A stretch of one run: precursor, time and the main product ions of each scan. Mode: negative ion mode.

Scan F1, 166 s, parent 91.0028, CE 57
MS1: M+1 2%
60.282 (70), 72.064 (65), 88.782 (100)

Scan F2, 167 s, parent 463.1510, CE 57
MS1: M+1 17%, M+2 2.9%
127.050 (74), 128.034 (38), 132.029 (36), 240.116 (31), 298.885 (23), 348.123 (57), 463.149 (100)

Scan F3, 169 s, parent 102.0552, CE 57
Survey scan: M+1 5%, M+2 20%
95.889 (3), 102.055 (100)

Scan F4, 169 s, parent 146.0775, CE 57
102.035 (2), 102.055 (100), 128.035 (42)

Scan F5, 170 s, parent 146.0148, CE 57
102.055 (100), 128.035 (33), 128.060 (2)

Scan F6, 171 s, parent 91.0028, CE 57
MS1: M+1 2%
55.766 (84), 57.516 (85), 63.059 (86), 75.441 (97), 87.645 (100)

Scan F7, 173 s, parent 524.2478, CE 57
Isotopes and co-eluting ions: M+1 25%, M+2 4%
73.108 (89), 105.863 (81), 233.121 (81), 354.399 (100), 407.493 (88)

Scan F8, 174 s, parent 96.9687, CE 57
78.958 (100), 96.969 (12)

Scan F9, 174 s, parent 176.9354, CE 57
78.958 (100), 158.925 (15), 176.935 (14)

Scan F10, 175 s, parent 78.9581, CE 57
62.963 (1), 78.958 (100)

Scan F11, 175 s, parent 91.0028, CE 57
50.818 (98), 59.299 (100)

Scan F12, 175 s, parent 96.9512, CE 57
78.958 (100)

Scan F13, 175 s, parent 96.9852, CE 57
78.958 (100)

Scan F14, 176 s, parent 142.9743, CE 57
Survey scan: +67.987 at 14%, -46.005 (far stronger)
52.733 (87), 57.796 (84), 89.969 (94), 103.396 (100)

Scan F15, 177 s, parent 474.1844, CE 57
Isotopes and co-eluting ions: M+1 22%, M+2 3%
91.027 (29), 114.019 (38), 128.035 (58), 276.038 (31), 415.202 (31), 456.176 (45), 457.675 (31), 474.184 (100)

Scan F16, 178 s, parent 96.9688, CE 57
78.958 (100), 96.969 (12)

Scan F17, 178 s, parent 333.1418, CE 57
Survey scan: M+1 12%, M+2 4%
56.061 (13), 61.960 (15), 64.981 (14), 127.050 (34), 156.013 (14), 184.072 (23), 303.131 (39), 333.141 (100)

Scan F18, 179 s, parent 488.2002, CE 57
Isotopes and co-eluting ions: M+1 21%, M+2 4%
73.900 (12), 104.937 (14), 145.040 (13), 167.083 (19), 488.199 (100)

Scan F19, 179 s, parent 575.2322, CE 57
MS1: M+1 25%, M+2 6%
54.428 (48), 72.693 (38), 95.624 (52), 96.009 (51), 107.444 (46), 109.469 (41), 110.309 (40), 251.448 (43), 575.233 (100)

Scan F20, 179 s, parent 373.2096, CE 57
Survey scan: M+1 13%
52.068 (20), 101.935 (22), 102.055 (40), 128.035 (44), 162.133 (26), 175.875 (21), 257.956 (30), 273.154 (24), 341.092 (25), 373.207 (100)

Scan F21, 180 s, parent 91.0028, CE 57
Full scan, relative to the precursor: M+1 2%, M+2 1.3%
54.460 (84), 57.813 (91), 58.562 (79), 60.155 (95), 60.229 (86), 75.003 (88), 82.598 (90), 83.897 (100)

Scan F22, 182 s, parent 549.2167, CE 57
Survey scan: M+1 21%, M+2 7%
52.508 (32), 60.778 (38), 62.344 (33), 62.638 (39), 69.640 (35), 79.442 (35), 90.520 (37), 159.946 (41), 334.491 (39), 549.210 (100)

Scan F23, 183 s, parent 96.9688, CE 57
78.958 (100), 96.969 (11)

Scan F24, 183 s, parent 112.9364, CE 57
63.961 (2), 68.995 (74), 79.956 (40), 112.936 (100)

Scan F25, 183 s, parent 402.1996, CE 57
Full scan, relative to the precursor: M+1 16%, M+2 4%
61.010 (47), 128.034 (76), 149.828 (49), 402.201 (100)

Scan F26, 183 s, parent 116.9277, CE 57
64.046 (4), 73.028 (5), 86.022 (4), 99.925 (75), 116.928 (100)

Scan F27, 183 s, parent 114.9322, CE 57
79.956 (18), 81.952 (17), 101.078 (3), 114.932 (100)

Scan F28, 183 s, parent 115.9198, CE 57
62.608 (13), 99.925 (80), 115.920 (100)

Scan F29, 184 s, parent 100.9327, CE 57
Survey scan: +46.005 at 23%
52.895 (81), 60.210 (61), 92.633 (67), 96.534 (59), 100.933 (100)

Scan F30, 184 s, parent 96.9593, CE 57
78.958 (41), 79.956 (20), 96.959 (100)

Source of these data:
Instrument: Thermo Q Exactive HF hybrid Orbitrap
Study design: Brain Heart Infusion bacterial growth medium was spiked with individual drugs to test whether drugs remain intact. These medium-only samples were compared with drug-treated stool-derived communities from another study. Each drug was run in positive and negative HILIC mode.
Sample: run type: medium control; medium: Brain Heart Infusion; dose: 20 µM; treatment: Doxapramhydrochloride; material: bacterial growth medium
Title: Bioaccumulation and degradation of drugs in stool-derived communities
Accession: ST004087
